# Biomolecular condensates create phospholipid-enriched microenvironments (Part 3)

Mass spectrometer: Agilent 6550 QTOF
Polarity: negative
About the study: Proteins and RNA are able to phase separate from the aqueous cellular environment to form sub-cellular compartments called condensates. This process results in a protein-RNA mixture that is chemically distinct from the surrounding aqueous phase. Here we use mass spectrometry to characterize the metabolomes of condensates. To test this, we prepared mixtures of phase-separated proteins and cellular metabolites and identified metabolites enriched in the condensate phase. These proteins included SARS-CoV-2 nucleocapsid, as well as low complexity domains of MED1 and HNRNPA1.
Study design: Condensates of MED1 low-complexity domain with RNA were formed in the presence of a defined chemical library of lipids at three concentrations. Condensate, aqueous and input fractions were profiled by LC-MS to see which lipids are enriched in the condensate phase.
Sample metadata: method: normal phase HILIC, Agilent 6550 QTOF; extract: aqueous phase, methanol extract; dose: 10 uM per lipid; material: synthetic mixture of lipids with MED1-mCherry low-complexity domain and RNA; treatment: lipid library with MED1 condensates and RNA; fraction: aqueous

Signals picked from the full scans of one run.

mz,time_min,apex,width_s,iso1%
475.014,8.48,7.7e3,16,-
407.144,8.48,7.7e3,10,-
443.012,8.48,7.4e3,16,-
569.018,8.48,7.3e3,13,-
162.022,8.48,7.2e3,12,-
332.021,8.48,6.7e3,10,-
479.011,8.48,6.4e3,14,-
599.018,8.48,6.4e3,7,-
587.019,8.48,6.1e3,7,-
236.884,8.48,6.1e3,5,-
628.948,8.48,5.9e3,4,-
830.521,8.50,3.2e4,11,50
173.081,8.50,3.1e4,18,-
228.205,8.50,1.2e4,63,-
182.012,8.50,9.9e3,16,-
274.019,8.50,9.6e3,13,-
218.990,8.50,9.2e3,17,-
158.939,8.50,8.7e3,17,-
928.489,8.50,8.1e3,6,-
499.015,8.50,7.3e3,16,-
453.009,8.50,6.2e3,15,-
220.006,8.50,6.2e3,7,-
465.014,8.50,6.0e3,8,-
196.924,8.51,2.5e4,11,-
334.863,8.51,1.9e4,22,-
179.074,8.51,1.2e4,16,-
157.088,8.51,9.8e3,19,-
240.132,8.51,9.3e3,19,-
210.996,8.51,7.9e3,7,-
493.013,8.51,7.6e3,17,-
365.009,8.51,7.2e3,18,-
381.012,8.51,7.1e3,17,-
280.011,8.51,5.6e3,7,-
196.977,8.53,3.1e4,11,-
156.928,8.53,1.8e4,21,-
197.020,8.53,1.2e4,17,-
231.009,8.53,1.2e4,6,-
196.886,8.53,1.1e4,9,-
226.003,8.53,1.1e4,17,-
193.036,8.53,1.1e4,11,-
307.006,8.53,8.0e3,15,-
139.999,8.53,7.6e3,16,-
425.014,8.53,7.1e3,12,-
215.067,8.53,6.8e3,12,-
553.004,8.53,6.0e3,6,-
234.158,8.55,3.6e4,163,-
97.961,8.55,2.9e4,22,-
457.010,8.55,7.9e3,8,-
127.002,8.55,7.7e3,16,-
437.013,8.55,7.3e3,16,-
339.010,8.55,7.0e3,12,-
416.021,8.55,6.7e3,16,-
383.015,8.55,6.2e3,16,-
178.963,8.55,6.1e3,12,-
241.217,8.56,4.0e4,130,-
213.186,8.56,2.1e4,73,-
215.013,8.56,1.4e4,19,-
330.028,8.56,1.4e4,10,-
274.897,8.56,1.1e4,17,-
418.062,8.56,1.1e4,6,-
304.024,8.56,1.0e4,15,-
358.019,8.56,9.3e3,11,-
317.020,8.56,9.0e3,17,-
298.021,8.56,8.9e3,12,-
709.070,8.56,8.1e3,16,-
225.146,8.56,7.3e3,16,-
461.009,8.56,7.0e3,15,-
199.098,8.56,6.8e3,15,-
113.989,8.56,6.6e3,14,-
181.086,8.56,6.3e3,12,-
327.033,8.58,1.7e4,52,-
455.004,8.58,1.3e4,20,-
282.034,8.58,1.1e4,32,-
195.139,8.58,1.0e4,19,-
441.008,8.58,9.3e3,20,-
284.012,8.58,9.0e3,17,-
61.018,8.58,8.5e3,18,-
296.922,8.58,8.3e3,14,-
273.013,8.58,7.8e3,9,-
269.001,8.58,7.4e3,16,-
138.020,8.58,7.4e3,16,-
477.011,8.58,6.4e3,9,-
368.013,8.58,6.3e3,11,-
206.157,8.58,6.2e3,12,-
242.112,8.58,6.1e3,7,-
353.342,8.58,5.9e3,7,-
458.009,8.58,5.9e3,8,-
211.134,8.60,2.5e4,75,-
336.859,8.60,1.9e4,20,-
234.998,8.60,1.7e4,33,-
248.081,8.60,1.3e4,24,-
284.941,8.60,9.8e3,16,-
213.150,8.60,9.0e3,17,-
393.267,8.60,8.9e3,18,-
103.004,8.60,8.7e3,16,-
337.205,8.60,8.2e3,17,-
187.997,8.60,7.9e3,16,-
186.085,8.60,7.5e3,17,-
314.927,8.60,7.5e3,16,-
79.957,8.60,7.1e3,14,-
